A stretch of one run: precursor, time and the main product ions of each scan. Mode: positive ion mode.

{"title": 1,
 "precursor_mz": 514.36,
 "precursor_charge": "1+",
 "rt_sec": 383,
 "data": [[179.104, 10], [193.120, 8], [207.136, 10], [245.151, 12], [263.162, 24], [277.179, 13], [313.214, 14], [329.209, 9], [331.224, 18], [343.225, 11], [345.241, 8], [347.220, 10], [355.262, 8], [381.277, 8], [399.288, 38], [413.262, 10], [415.282, 31], [481.328, 33], [482.334, 20], [483.345, 100], [497.361, 14], [514.359, 37]]}

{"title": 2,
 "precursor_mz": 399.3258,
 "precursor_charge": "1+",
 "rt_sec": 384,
 "data": [[63.981, 33], [69.070, 24], [81.070, 63], [93.070, 33], [95.086, 100], [101.060, 20], [105.070, 24], [107.086, 61], [109.101, 58], [119.085, 31], [121.101, 58], [123.117, 29], [133.101, 40], [135.117, 71], [147.117, 51], [149.133, 44], [159.117, 27], [161.132, 29], [175.148, 17], [191.179, 30], [195.138, 20], [203.179, 21]]}

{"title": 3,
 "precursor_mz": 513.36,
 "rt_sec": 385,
 "data": [[80.024, 3], [95.086, 2], [147.078, 10], [177.089, 2], [245.152, 8], [259.167, 5], [261.146, 16], [275.161, 2], [313.213, 9], [329.209, 11], [331.223, 2], [343.222, 9], [345.202, 3], [361.235, 7], [397.271, 27], [398.275, 3], [413.263, 19], [414.268, 3], [481.328, 76], [482.333, 13], [495.344, 12], [513.355, 100]]}

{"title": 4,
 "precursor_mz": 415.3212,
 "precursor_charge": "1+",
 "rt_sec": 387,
 "data": [[69.070, 46], [81.070, 78], [85.065, 42], [93.070, 94], [95.086, 99], [105.070, 45], [107.086, 100], [109.101, 75], [119.086, 51], [121.101, 71], [123.117, 27], [125.096, 28], [131.086, 30], [133.101, 63], [135.117, 57], [145.101, 41], [147.117, 55], [149.132, 34], [159.117, 54], [161.132, 54], [173.132, 38], [187.148, 25]]}

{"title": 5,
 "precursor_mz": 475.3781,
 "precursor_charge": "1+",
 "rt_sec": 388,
 "data": [[63.979, 59], [69.070, 41], [81.070, 50], [93.070, 46], [95.086, 72], [105.070, 37], [107.086, 82], [109.101, 100], [119.086, 50], [121.101, 74], [123.117, 46], [125.096, 35], [127.112, 33], [133.101, 72], [135.117, 70], [145.101, 30], [147.117, 64], [149.132, 42], [159.117, 46], [161.132, 37], [201.164, 34], [239.164, 84]]}

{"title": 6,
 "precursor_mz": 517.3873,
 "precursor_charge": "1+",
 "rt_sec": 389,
 "data": [[69.070, 2], [81.070, 5], [93.070, 4], [95.086, 5], [107.086, 6], [109.101, 9], [119.086, 3], [121.101, 4], [123.117, 3], [133.101, 4], [135.117, 3], [145.101, 2], [147.117, 3], [149.133, 3], [161.132, 3], [173.133, 2], [175.148, 2], [187.148, 2], [201.164, 3], [484.348, 2], [499.379, 3], [517.385, 100]]}

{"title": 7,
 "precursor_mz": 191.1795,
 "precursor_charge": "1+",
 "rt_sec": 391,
 "data": [[55.055, 8], [57.071, 5], [64.013, 4], [67.055, 4], [69.071, 30], [79.055, 3], [81.070, 12], [83.086, 17], [93.070, 24], [95.086, 72], [96.089, 3], [97.102, 10], [107.086, 42], [109.101, 39], [121.101, 79], [122.105, 4], [123.117, 7], [133.101, 4], [135.117, 70], [136.120, 5], [149.133, 18], [191.179, 100]]}

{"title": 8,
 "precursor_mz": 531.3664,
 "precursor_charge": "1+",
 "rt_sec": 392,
 "data": [[64.073, 33], [125.058, 5], [193.120, 9], [195.099, 100], [196.103, 4], [203.104, 19], [229.120, 4], [233.151, 5], [263.162, 32], [277.177, 12], [331.188, 20], [331.224, 9], [345.203, 4], [361.234, 5], [363.215, 4], [413.266, 12], [431.276, 23], [481.329, 15], [497.360, 5], [499.339, 26], [513.355, 10], [531.368, 10]]}

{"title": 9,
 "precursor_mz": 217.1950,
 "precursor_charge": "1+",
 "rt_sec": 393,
 "data": [[55.055, 6], [69.070, 21], [81.070, 17], [83.086, 6], [91.055, 6], [93.070, 10], [95.086, 36], [105.070, 24], [107.086, 25], [109.101, 41], [119.086, 37], [121.101, 23], [123.117, 15], [133.101, 41], [135.117, 13], [145.101, 7], [147.117, 53], [159.116, 7], [161.132, 60], [175.148, 30], [189.164, 6], [217.195, 100]]}

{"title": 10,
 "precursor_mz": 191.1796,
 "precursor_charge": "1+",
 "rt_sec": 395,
 "data": [[55.055, 8], [63.912, 13], [69.070, 25], [79.055, 5], [81.070, 14], [83.086, 17], [93.070, 23], [95.086, 79], [97.102, 12], [105.070, 5], [107.086, 50], [109.101, 40], [119.086, 5], [121.101, 80], [123.117, 5], [131.086, 5], [133.101, 12], [135.117, 71], [136.120, 5], [149.132, 20], [173.132, 7], [191.179, 100]]}

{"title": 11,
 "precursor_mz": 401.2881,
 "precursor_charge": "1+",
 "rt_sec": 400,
 "data": [[57.071, 100], [67.055, 30], [69.034, 51], [69.070, 25], [71.086, 76], [81.034, 40], [81.070, 50], [83.086, 35], [85.029, 28], [85.102, 54], [95.086, 75], [97.029, 45], [97.102, 15], [107.086, 19], [109.029, 23], [109.101, 47], [121.102, 19], [123.117, 16], [127.039, 25], [135.117, 15], [283.263, 29], [311.294, 30]]}

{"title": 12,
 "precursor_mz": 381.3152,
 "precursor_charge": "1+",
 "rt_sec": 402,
 "data": [[69.070, 43], [81.070, 94], [93.070, 70], [95.086, 100], [105.070, 50], [107.086, 74], [109.101, 73], [119.086, 58], [121.101, 61], [123.117, 35], [133.101, 52], [135.117, 62], [145.101, 59], [147.117, 48], [149.132, 33], [159.117, 62], [161.132, 63], [173.132, 49], [175.148, 31], [187.148, 32], [363.305, 33], [381.315, 45]]}

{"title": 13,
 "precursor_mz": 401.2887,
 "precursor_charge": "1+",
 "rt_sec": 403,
 "data": [[57.071, 100], [63.918, 21], [67.055, 29], [69.034, 33], [69.071, 31], [71.086, 95], [81.034, 41], [81.070, 48], [83.086, 39], [85.029, 32], [85.102, 51], [95.086, 79], [97.029, 56], [97.102, 19], [99.044, 26], [109.029, 27], [109.102, 40], [121.101, 13], [123.117, 15], [127.039, 19], [135.117, 12], [283.263, 19]]}

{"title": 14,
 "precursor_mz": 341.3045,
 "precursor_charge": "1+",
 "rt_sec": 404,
 "data": [[55.055, 11], [57.034, 28], [57.071, 100], [67.055, 16], [69.070, 18], [71.086, 68], [81.070, 24], [83.086, 16], [85.102, 43], [89.060, 5], [93.070, 4], [95.086, 41], [97.101, 13], [107.086, 4], [109.101, 18], [111.117, 4], [119.086, 4], [121.101, 5], [123.117, 7], [135.117, 5], [173.132, 4], [341.307, 10]]}

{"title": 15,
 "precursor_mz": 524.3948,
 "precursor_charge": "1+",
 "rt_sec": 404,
 "data": [[55.055, 21], [67.055, 40], [69.070, 38], [81.070, 82], [91.055, 23], [93.070, 100], [95.050, 16], [95.086, 54], [105.070, 55], [107.086, 59], [109.065, 10], [109.101, 67], [119.086, 52], [121.101, 38], [123.117, 16], [131.086, 16], [133.101, 32], [135.117, 42], [145.101, 28], [147.117, 25], [159.117, 26], [173.132, 15]]}

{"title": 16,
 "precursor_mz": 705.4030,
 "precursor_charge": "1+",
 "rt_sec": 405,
 "data": [[185.042, 2], [347.095, 5], [543.350, 94], [544.352, 10], [705.402, 100]]}

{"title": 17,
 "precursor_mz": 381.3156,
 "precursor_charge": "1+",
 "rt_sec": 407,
 "data": [[69.070, 34], [81.070, 91], [93.070, 83], [95.086, 100], [105.070, 42], [107.086, 83], [109.101, 83], [119.086, 50], [121.101, 70], [133.101, 56], [135.117, 56], [145.101, 50], [147.117, 56], [149.132, 39], [159.117, 67], [161.132, 63], [173.132, 54], [175.148, 34], [185.132, 32], [187.148, 40], [201.164, 32], [381.316, 50]]}

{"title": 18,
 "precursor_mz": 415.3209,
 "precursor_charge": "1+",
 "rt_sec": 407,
 "data": [[67.055, 28], [69.070, 36], [81.070, 88], [85.065, 26], [93.070, 67], [95.086, 96], [105.070, 51], [107.086, 92], [109.101, 100], [119.086, 57], [121.101, 76], [123.117, 31], [131.086, 32], [133.101, 70], [135.117, 71], [145.101, 42], [147.117, 57], [149.132, 31], [159.117, 48], [161.132, 52], [173.132, 38], [201.164, 26]]}

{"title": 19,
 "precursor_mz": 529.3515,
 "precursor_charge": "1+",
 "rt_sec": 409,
 "data": [[80.024, 10], [175.109, 7], [177.088, 8], [191.104, 7], [203.104, 8], [217.120, 9], [229.120, 100], [230.123, 21], [261.146, 19], [262.150, 8], [311.198, 6], [329.207, 12], [345.203, 8], [363.214, 12], [397.273, 11], [398.274, 7], [399.286, 12], [447.287, 8], [465.296, 21], [466.300, 12], [497.321, 8], [513.353, 6]]}

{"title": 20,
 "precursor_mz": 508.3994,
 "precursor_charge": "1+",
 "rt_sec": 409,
 "data": [[55.055, 14], [67.055, 36], [69.071, 50], [79.055, 26], [81.071, 100], [91.055, 14], [93.070, 99], [95.086, 67], [105.070, 59], [107.086, 87], [109.102, 61], [119.086, 65], [121.102, 37], [123.117, 13], [131.086, 15], [133.101, 42], [135.117, 47], [145.101, 32], [147.117, 38], [159.116, 15], [161.132, 27], [173.133, 26]]}

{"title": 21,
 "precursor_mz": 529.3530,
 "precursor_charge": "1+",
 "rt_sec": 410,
 "data": [[63.981, 29], [63.985, 52], [159.077, 5], [160.086, 7], [175.109, 6], [177.089, 10], [203.104, 7], [218.037, 5], [229.120, 100], [230.124, 7], [243.134, 7], [259.167, 6], [261.145, 27], [325.213, 8], [329.207, 9], [345.202, 11], [397.273, 9], [411.041, 6], [428.517, 5], [465.297, 27], [497.322, 21], [529.346, 6]]}

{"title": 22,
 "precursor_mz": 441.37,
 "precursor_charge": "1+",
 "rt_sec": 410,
 "data": [[57.071, 14], [69.070, 22], [81.070, 75], [82.074, 18], [83.086, 14], [93.070, 17], [95.086, 100], [96.089, 29], [107.086, 29], [109.101, 61], [110.105, 19], [121.101, 27], [123.117, 44], [124.120, 18], [125.096, 15], [133.101, 16], [135.117, 23], [137.132, 62], [138.136, 32], [147.117, 19], [149.132, 18], [161.132, 15]]}

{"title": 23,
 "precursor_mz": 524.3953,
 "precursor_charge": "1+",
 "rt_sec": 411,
 "data": [[55.055, 30], [64.032, 19], [64.036, 37], [67.055, 51], [69.070, 52], [79.055, 39], [81.070, 84], [83.086, 20], [91.055, 46], [93.070, 100], [95.086, 70], [105.070, 56], [107.086, 72], [109.101, 65], [119.085, 45], [121.101, 43], [133.102, 30], [135.117, 31], [145.101, 28], [147.117, 20], [159.117, 26], [184.073, 22]]}

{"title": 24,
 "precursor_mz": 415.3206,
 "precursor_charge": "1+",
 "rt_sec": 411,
 "data": [[67.055, 30], [69.070, 42], [79.055, 26], [81.070, 82], [85.065, 37], [93.070, 89], [95.086, 100], [105.070, 46], [107.086, 97], [109.101, 70], [119.086, 64], [121.101, 69], [123.117, 29], [133.101, 64], [135.117, 55], [145.101, 47], [147.117, 48], [149.132, 36], [159.117, 60], [161.132, 44], [173.133, 31], [185.132, 26]]}

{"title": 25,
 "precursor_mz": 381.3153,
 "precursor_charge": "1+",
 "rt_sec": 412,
 "data": [[69.070, 38], [81.070, 86], [93.070, 78], [95.086, 100], [105.070, 49], [107.086, 80], [109.101, 71], [119.086, 52], [121.101, 60], [123.117, 37], [133.101, 54], [135.117, 59], [145.101, 50], [147.117, 55], [149.132, 39], [159.117, 67], [161.132, 64], [173.132, 42], [175.148, 36], [185.132, 32], [187.148, 42], [381.315, 50]]}

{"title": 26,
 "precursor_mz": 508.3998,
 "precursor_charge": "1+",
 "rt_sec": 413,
 "data": [[55.055, 33], [67.055, 40], [69.070, 45], [79.055, 36], [81.070, 78], [83.086, 13], [91.055, 31], [93.070, 93], [95.049, 17], [95.086, 72], [105.070, 54], [107.086, 100], [109.101, 56], [119.086, 61], [121.101, 51], [131.085, 16], [133.101, 45], [135.117, 42], [145.101, 26], [147.117, 38], [159.117, 41], [173.132, 27]]}

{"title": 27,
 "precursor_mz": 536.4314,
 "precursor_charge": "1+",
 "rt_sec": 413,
 "data": [[55.055, 32], [67.055, 41], [69.070, 52], [79.055, 26], [81.070, 100], [91.055, 13], [93.070, 89], [95.086, 66], [105.070, 52], [107.086, 81], [109.101, 86], [119.086, 53], [121.101, 57], [123.117, 13], [125.096, 14], [133.101, 42], [135.117, 42], [145.102, 38], [147.117, 41], [159.117, 35], [161.132, 24], [173.133, 26]]}

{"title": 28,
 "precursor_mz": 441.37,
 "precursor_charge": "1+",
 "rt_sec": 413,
 "data": [[63.947, 24], [69.070, 34], [81.070, 68], [93.070, 29], [95.086, 100], [107.086, 60], [109.101, 72], [119.086, 31], [121.101, 51], [123.117, 46], [133.101, 31], [135.117, 45], [137.132, 28], [147.117, 38], [149.132, 31], [159.117, 24], [161.132, 31], [173.133, 19], [175.148, 25], [187.148, 18], [189.164, 27], [201.164, 20]]}

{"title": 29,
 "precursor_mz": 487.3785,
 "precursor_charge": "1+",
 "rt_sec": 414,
 "data": [[67.055, 9], [69.070, 8], [81.070, 27], [93.070, 13], [95.086, 66], [105.070, 10], [107.086, 36], [109.101, 100], [119.086, 18], [121.101, 48], [123.117, 27], [133.101, 22], [135.117, 27], [147.117, 23], [149.132, 14], [161.132, 23], [163.148, 16], [175.148, 14], [177.164, 12], [189.164, 18], [203.179, 14], [217.195, 19]]}

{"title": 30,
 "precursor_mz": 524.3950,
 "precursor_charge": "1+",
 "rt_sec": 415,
 "data": [[55.055, 34], [64.033, 53], [67.055, 62], [69.071, 46], [79.055, 42], [81.070, 100], [83.049, 16], [91.055, 50], [93.070, 99], [95.049, 15], [95.086, 69], [105.070, 64], [107.086, 83], [109.101, 58], [119.086, 42], [121.101, 26], [131.085, 22], [133.101, 32], [135.117, 28], [145.101, 22], [147.117, 21], [159.116, 15]]}

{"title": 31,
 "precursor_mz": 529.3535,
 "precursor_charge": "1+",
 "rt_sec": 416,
 "data": [[81.071, 8], [93.032, 7], [106.039, 7], [109.101, 8], [135.116, 6], [149.057, 10], [159.078, 12], [160.086, 9], [177.088, 13], [222.888, 6], [229.119, 63], [245.151, 7], [270.281, 6], [297.182, 11], [311.198, 10], [329.208, 28], [365.245, 100], [366.250, 13], [381.239, 11], [397.271, 23], [497.316, 9], [529.352, 6]]}

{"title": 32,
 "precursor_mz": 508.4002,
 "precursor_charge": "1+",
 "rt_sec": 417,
 "data": [[55.055, 15], [67.055, 38], [69.070, 45], [79.054, 36], [81.070, 83], [83.086, 13], [91.054, 35], [93.070, 100], [95.086, 72], [105.070, 56], [107.086, 98], [109.101, 79], [111.080, 15], [119.086, 34], [121.101, 51], [131.085, 16], [133.101, 41], [135.117, 43], [145.101, 30], [147.116, 26], [149.132, 14], [159.116, 28]]}

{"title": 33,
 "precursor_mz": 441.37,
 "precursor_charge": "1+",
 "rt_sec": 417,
 "data": [[69.071, 27], [81.070, 59], [93.070, 40], [95.086, 90], [107.086, 70], [109.101, 100], [119.086, 51], [121.101, 72], [123.117, 49], [125.096, 30], [133.101, 61], [135.117, 68], [137.132, 30], [147.117, 65], [149.133, 62], [159.117, 31], [161.133, 49], [163.148, 28], [175.148, 35], [187.148, 29], [189.164, 39], [203.180, 38]]}

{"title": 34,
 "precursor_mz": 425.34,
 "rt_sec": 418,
 "data": [[69.071, 27], [81.070, 50], [93.070, 21], [95.086, 100], [107.086, 51], [109.102, 70], [119.086, 38], [121.101, 59], [123.117, 33], [133.101, 53], [135.117, 78], [137.133, 33], [147.117, 50], [149.133, 74], [161.133, 37], [175.148, 20], [189.164, 23], [191.180, 83], [203.143, 72], [203.179, 32], [217.195, 25], [230.167, 30]]}

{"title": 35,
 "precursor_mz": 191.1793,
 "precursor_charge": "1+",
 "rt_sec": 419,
 "data": [[55.055, 7], [57.071, 4], [63.942, 8], [67.055, 4], [69.070, 25], [79.055, 5], [81.070, 15], [83.086, 19], [93.070, 22], [95.086, 73], [97.101, 13], [105.070, 4], [107.086, 43], [109.101, 43], [121.101, 79], [123.117, 8], [133.101, 10], [135.117, 72], [136.120, 4], [149.132, 18], [173.132, 4], [191.179, 100]]}

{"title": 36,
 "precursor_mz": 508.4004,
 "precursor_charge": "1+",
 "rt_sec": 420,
 "data": [[55.055, 18], [67.055, 36], [69.071, 37], [79.055, 33], [81.070, 100], [89.060, 45], [91.055, 18], [93.070, 78], [95.086, 74], [105.070, 64], [107.086, 85], [109.101, 72], [119.086, 51], [121.101, 54], [133.101, 40], [135.117, 17], [145.101, 19], [147.117, 47], [157.101, 13], [159.117, 34], [161.133, 20], [173.132, 14]]}

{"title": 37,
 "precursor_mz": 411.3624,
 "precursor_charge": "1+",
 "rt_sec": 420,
 "data": [[81.070, 40], [93.070, 22], [95.086, 100], [105.070, 14], [107.086, 70], [109.101, 46], [119.086, 27], [121.101, 61], [123.117, 20], [133.101, 23], [135.117, 41], [147.117, 24], [149.133, 48], [161.132, 30], [163.148, 84], [175.148, 32], [177.164, 26], [187.148, 15], [189.164, 41], [191.180, 18], [203.179, 30], [231.211, 16]]}

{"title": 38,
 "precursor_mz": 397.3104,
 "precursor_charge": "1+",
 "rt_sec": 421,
 "data": [[69.070, 41], [81.070, 100], [93.070, 74], [95.086, 89], [105.070, 50], [107.086, 81], [109.102, 71], [119.086, 62], [121.101, 64], [123.117, 33], [131.086, 41], [133.101, 56], [135.117, 54], [145.101, 50], [147.117, 69], [149.133, 38], [159.117, 68], [161.133, 67], [171.117, 28], [173.133, 41], [175.148, 37], [201.164, 30]]}

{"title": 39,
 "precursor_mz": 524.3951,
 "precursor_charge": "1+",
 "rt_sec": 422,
 "data": [[55.055, 37], [63.922, 56], [67.055, 48], [69.070, 78], [79.055, 45], [81.070, 100], [91.055, 45], [93.070, 96], [95.049, 20], [95.086, 73], [105.070, 43], [107.086, 69], [109.065, 16], [109.101, 53], [119.086, 44], [121.101, 38], [131.085, 18], [133.102, 29], [135.116, 31], [145.101, 24], [147.117, 16], [159.117, 16]]}

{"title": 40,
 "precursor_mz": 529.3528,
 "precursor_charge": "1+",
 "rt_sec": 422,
 "data": [[51.902, 5], [161.058, 65], [176.083, 6], [193.084, 30], [226.034, 5], [229.120, 100], [243.137, 8], [261.146, 9], [297.182, 6], [396.905, 6], [397.271, 7], [430.207, 6], [446.020, 6], [488.533, 6]]}

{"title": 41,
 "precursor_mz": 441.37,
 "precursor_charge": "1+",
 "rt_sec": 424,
 "data": [[69.070, 32], [81.070, 66], [83.086, 20], [93.070, 31], [95.086, 100], [96.089, 23], [107.086, 53], [109.101, 74], [119.086, 28], [121.101, 50], [123.117, 44], [133.101, 36], [135.117, 46], [137.132, 46], [147.117, 32], [149.132, 30], [159.117, 21], [161.132, 26], [187.148, 20], [189.163, 21], [203.179, 34], [204.183, 24]]}

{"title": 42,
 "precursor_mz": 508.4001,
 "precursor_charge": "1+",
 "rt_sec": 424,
 "data": [[55.055, 29], [67.055, 33], [69.070, 55], [79.055, 29], [81.070, 100], [89.060, 28], [91.055, 29], [93.070, 89], [95.086, 84], [105.070, 62], [107.086, 63], [109.101, 61], [119.086, 46], [121.101, 53], [131.085, 25], [133.101, 53], [135.117, 36], [145.101, 35], [147.117, 42], [149.133, 12], [157.101, 13], [159.117, 25]]}

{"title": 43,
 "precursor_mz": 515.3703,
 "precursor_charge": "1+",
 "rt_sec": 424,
 "data": [[63.898, 9], [80.024, 6], [124.050, 5], [137.057, 5], [151.073, 8], [165.089, 4], [209.114, 16], [277.177, 8], [278.183, 8], [291.193, 5], [345.239, 15], [346.243, 8], [347.219, 21], [348.222, 7], [363.249, 8], [415.279, 8], [483.344, 100], [484.347, 55], [485.350, 6], [497.360, 7], [498.365, 5], [515.370, 22]]}

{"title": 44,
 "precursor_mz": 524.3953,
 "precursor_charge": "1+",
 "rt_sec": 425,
 "data": [[55.055, 33], [64.028, 36], [67.055, 53], [69.071, 72], [79.055, 41], [81.070, 100], [83.086, 15], [91.055, 45], [93.070, 76], [95.086, 77], [105.070, 55], [107.086, 73], [109.065, 14], [109.102, 36], [119.086, 36], [121.101, 30], [131.086, 24], [133.102, 27], [135.117, 18], [145.101, 32], [147.117, 23], [159.117, 17]]}

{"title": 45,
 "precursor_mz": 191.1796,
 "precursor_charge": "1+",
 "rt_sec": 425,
 "data": [[55.055, 6], [67.055, 3], [69.071, 24], [79.055, 3], [81.071, 12], [83.086, 13], [93.070, 18], [95.086, 57], [97.102, 10], [105.070, 4], [107.086, 33], [109.102, 29], [111.117, 3], [121.102, 62], [123.117, 5], [131.086, 3], [133.102, 6], [135.117, 52], [136.121, 3], [149.133, 15], [173.133, 4], [191.180, 100]]}

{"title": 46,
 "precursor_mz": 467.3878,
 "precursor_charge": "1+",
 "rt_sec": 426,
 "data": [[69.070, 13], [81.070, 23], [95.086, 51], [105.070, 13], [107.086, 30], [109.101, 50], [119.086, 28], [121.101, 37], [123.117, 22], [133.101, 24], [135.117, 40], [147.117, 32], [149.132, 25], [159.117, 21], [161.132, 23], [187.148, 17], [189.163, 24], [191.179, 100], [201.164, 19], [203.179, 17], [215.179, 13], [217.195, 15]]}

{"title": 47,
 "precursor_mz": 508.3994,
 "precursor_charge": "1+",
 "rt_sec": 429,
 "data": [[55.055, 33], [65.027, 43], [67.055, 32], [69.070, 51], [71.050, 12], [79.055, 22], [81.070, 83], [83.086, 13], [91.054, 14], [93.070, 77], [95.086, 100], [105.070, 41], [107.086, 94], [109.101, 56], [119.085, 36], [121.101, 45], [123.116, 25], [133.101, 45], [135.117, 36], [137.132, 13], [145.101, 26], [159.117, 26]]}

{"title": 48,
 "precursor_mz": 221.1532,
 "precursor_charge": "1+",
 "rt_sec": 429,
 "data": [[55.055, 19], [69.070, 7], [83.049, 100], [83.086, 9], [95.086, 13], [97.065, 7], [107.086, 10], [109.065, 6], [109.101, 6], [111.081, 17], [119.085, 8], [121.101, 11], [123.080, 41], [133.101, 9], [135.080, 7], [137.096, 11], [149.096, 75], [161.132, 12], [175.148, 11], [185.132, 8], [203.143, 20], [221.153, 38]]}

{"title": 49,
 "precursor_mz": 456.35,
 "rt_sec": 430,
 "data": [[69.070, 18], [81.070, 20], [83.049, 23], [95.086, 42], [107.085, 25], [109.101, 38], [111.117, 13], [119.085, 15], [121.101, 30], [123.080, 16], [123.117, 30], [133.101, 24], [135.116, 18], [137.132, 17], [147.116, 15], [149.096, 50], [149.132, 13], [161.132, 17], [175.148, 14], [203.142, 16], [221.153, 100], [243.210, 16]]}

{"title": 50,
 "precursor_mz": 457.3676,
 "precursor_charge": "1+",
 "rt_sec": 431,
 "data": [[63.892, 16], [69.070, 20], [81.070, 18], [83.050, 22], [95.086, 43], [107.086, 24], [109.101, 39], [111.117, 17], [121.101, 26], [123.080, 14], [123.117, 27], [133.101, 24], [135.117, 14], [137.133, 14], [147.117, 15], [149.096, 46], [149.132, 14], [161.132, 19], [175.148, 17], [203.143, 16], [221.154, 100], [243.211, 18]]}

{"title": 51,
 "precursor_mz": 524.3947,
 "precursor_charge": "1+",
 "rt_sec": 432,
 "data": [[55.055, 30], [67.055, 46], [69.070, 79], [79.054, 31], [81.070, 100], [83.086, 11], [91.054, 27], [93.070, 41], [95.050, 12], [95.086, 70], [97.065, 10], [105.070, 46], [107.086, 61], [109.101, 53], [119.086, 45], [121.101, 25], [123.117, 12], [131.085, 21], [133.101, 25], [135.117, 23], [147.117, 12], [159.117, 12]]}

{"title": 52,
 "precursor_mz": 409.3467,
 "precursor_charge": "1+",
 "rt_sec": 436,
 "data": [[69.070, 24], [81.070, 29], [95.086, 66], [107.086, 37], [109.101, 48], [111.117, 21], [119.086, 21], [121.101, 61], [123.117, 33], [133.101, 25], [135.117, 36], [137.132, 18], [147.117, 28], [149.132, 23], [161.132, 29], [163.148, 17], [173.133, 23], [175.148, 23], [187.148, 19], [217.195, 50], [231.211, 100], [409.347, 19]]}

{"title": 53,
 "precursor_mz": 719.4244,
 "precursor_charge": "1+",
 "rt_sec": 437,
 "data": [[63.917, 5], [63.920, 1], [94.027, 1], [163.048, 1], [301.177, 1], [344.219, 1], [370.199, 9], [441.236, 20], [442.239, 2], [719.424, 100]]}

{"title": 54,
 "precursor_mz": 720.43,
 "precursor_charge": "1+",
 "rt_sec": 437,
 "data": [[63.985, 8], [94.027, 3], [163.048, 3], [301.179, 2], [344.216, 1], [370.198, 12], [371.203, 3], [441.175, 1], [441.236, 29], [442.240, 13], [663.351, 1], [720.428, 100]]}

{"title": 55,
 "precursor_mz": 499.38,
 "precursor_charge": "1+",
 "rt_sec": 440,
 "data": [[69.071, 3], [81.070, 5], [93.070, 5], [95.086, 10], [105.071, 3], [107.086, 6], [109.101, 13], [119.086, 5], [121.101, 11], [123.117, 4], [133.101, 3], [135.117, 6], [145.101, 3], [147.117, 5], [149.133, 3], [159.117, 4], [161.133, 4], [175.148, 3], [189.164, 3], [203.180, 3], [481.365, 3], [499.376, 100]]}

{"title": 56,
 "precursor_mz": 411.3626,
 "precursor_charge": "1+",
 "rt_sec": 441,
 "data": [[81.070, 54], [95.086, 100], [107.086, 46], [109.101, 61], [119.086, 28], [121.101, 51], [123.117, 28], [133.101, 26], [135.117, 43], [147.117, 28], [149.133, 35], [159.117, 21], [161.132, 39], [163.148, 39], [175.148, 46], [177.164, 28], [187.148, 22], [189.164, 45], [191.179, 25], [203.179, 43], [215.179, 33], [393.350, 27]]}

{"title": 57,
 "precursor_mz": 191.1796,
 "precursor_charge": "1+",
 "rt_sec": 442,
 "data": [[55.055, 9], [57.070, 5], [69.071, 34], [79.055, 6], [81.070, 20], [83.086, 29], [93.070, 30], [95.086, 83], [97.102, 15], [105.070, 6], [107.086, 73], [109.101, 57], [119.086, 5], [121.101, 100], [122.105, 6], [123.117, 9], [133.101, 12], [135.117, 78], [136.120, 6], [149.133, 28], [173.133, 6], [191.179, 98]]}

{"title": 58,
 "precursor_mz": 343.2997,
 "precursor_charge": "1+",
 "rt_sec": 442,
 "data": [[67.055, 15], [69.070, 60], [81.070, 78], [93.070, 34], [95.086, 71], [105.070, 23], [107.086, 45], [109.101, 83], [119.086, 33], [121.101, 100], [123.117, 30], [133.101, 29], [135.117, 36], [145.101, 22], [147.117, 42], [149.132, 42], [159.117, 16], [161.133, 23], [173.133, 23], [175.148, 16], [187.148, 19], [189.164, 16]]}

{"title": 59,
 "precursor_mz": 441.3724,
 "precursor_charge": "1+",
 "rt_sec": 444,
 "data": [[69.071, 32], [81.070, 49], [95.086, 100], [107.086, 42], [109.102, 93], [111.117, 22], [119.086, 21], [121.101, 55], [123.117, 54], [133.101, 28], [135.117, 47], [137.133, 54], [147.117, 30], [149.133, 33], [159.117, 19], [161.132, 30], [163.148, 26], [175.148, 28], [177.164, 23], [189.164, 20], [423.363, 23], [441.373, 38]]}

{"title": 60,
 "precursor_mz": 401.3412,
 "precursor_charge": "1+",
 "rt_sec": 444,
 "data": [[67.055, 21], [69.071, 44], [71.050, 19], [81.070, 78], [83.086, 19], [85.065, 21], [93.070, 72], [95.086, 100], [105.070, 27], [107.086, 64], [109.102, 77], [119.086, 42], [121.101, 49], [123.117, 32], [133.101, 29], [135.117, 56], [147.117, 34], [149.133, 43], [159.117, 24], [161.133, 41], [163.148, 20], [175.148, 26]]}

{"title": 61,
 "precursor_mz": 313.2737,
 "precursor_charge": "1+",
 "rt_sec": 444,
 "data": [[55.055, 8], [57.034, 30], [57.071, 100], [67.055, 14], [69.071, 16], [71.086, 70], [81.070, 25], [83.086, 20], [85.102, 42], [89.060, 5], [93.070, 5], [95.086, 38], [97.102, 9], [103.076, 4], [107.086, 4], [109.102, 23], [123.117, 5], [135.117, 3], [147.117, 4], [159.117, 4], [257.247, 4], [313.277, 10]]}

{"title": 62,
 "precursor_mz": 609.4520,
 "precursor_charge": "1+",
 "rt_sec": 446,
 "data": [[67.055, 75], [69.071, 50], [81.070, 98], [93.070, 65], [95.086, 100], [105.070, 40], [107.086, 58], [109.101, 55], [119.086, 50], [121.101, 47], [133.101, 50], [143.085, 38], [145.101, 54], [147.117, 47], [157.101, 48], [159.117, 56], [169.101, 38], [171.117, 59], [183.117, 52], [185.133, 50], [197.132, 47], [609.454, 46]]}

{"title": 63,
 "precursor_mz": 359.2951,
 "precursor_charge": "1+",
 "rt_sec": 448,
 "data": [[55.055, 100], [63.961, 8], [67.055, 7], [69.071, 5], [79.055, 7], [81.070, 14], [83.086, 43], [93.070, 15], [95.086, 13], [105.070, 5], [107.086, 14], [109.102, 8], [119.086, 7], [121.101, 13], [123.117, 3], [133.101, 8], [135.117, 14], [145.102, 3], [147.117, 6], [149.133, 8], [161.133, 4], [163.149, 3]]}

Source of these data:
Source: Euphorbiaceae
Mass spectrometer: Q-Exactive Plus
Preparation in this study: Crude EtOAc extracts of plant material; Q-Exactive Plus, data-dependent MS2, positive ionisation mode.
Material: plant crude extract
Method: Q-Exactive Plus, ddMS2, positive mode
Extract: ethyl acetate
Setting: New Caledonia
Title: New Caledonian Euphorbiaceae part1
